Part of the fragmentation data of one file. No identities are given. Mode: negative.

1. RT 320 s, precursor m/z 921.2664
    70.1847 = 24
    94.1579 = 18
    101.9257 = 25
    130.7738 = 20
    201.7513 = 22
    216.2049 = 100
    264.1912 = 21
    278.6472 = 21

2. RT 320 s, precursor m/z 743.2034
    52.5662 = 17
    53.1663 = 18
    68.7996 = 22
    75.3437 = 20
    80.5432 = 18
    108.6511 = 18
    175.4184 = 20
    215.8474 = 100
    330.8996 = 18
    390.1045 = 26

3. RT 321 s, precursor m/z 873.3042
    93.2155 = 23
    94.8098 = 23
    195.5734 = 23
    216.3607 = 32
    216.3909 = 100
    216.4164 = 49
    216.4363 = 38
    543.2908 = 28

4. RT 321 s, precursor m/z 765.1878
    120.1495 = 83
    163.9602 = 70
    196.0907 = 78
    278.3139 = 79
    328.8588 = 91
    526.6969 = 80
    569.1265 = 99
    569.5811 = 81
    579.6212 = 90
    643.8750 = 100

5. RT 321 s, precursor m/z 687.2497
    55.5204 = 43
    81.0141 = 41
    82.4440 = 50
    85.8356 = 47
    220.4552 = 100
    625.3649 = 45

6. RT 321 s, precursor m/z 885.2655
    82.2264 = 17
    82.6562 = 27
    86.5893 = 19
    88.8663 = 19
    216.0642 = 100

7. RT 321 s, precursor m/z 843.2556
    255.7410 = 86
    272.8388 = 100
    355.2625 = 84
    636.0115 = 97

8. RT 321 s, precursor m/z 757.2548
    235.8774 = 98
    304.1200 = 91
    578.5304 = 84
    740.8319 = 100

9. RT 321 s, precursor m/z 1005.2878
    276.7848 = 95
    392.7321 = 97
    517.1934 = 99
    604.4315 = 100

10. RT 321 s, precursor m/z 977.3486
    92.3452 = 84
    186.1581 = 100
    227.5571 = 86
    516.1252 = 89
    647.5320 = 87

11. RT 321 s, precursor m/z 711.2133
    55.0552 = 80
    251.2849 = 86
    260.0649 = 95
    458.3116 = 99
    519.9915 = 100

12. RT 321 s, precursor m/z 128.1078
    56.7167 = 96
    56.9363 = 100
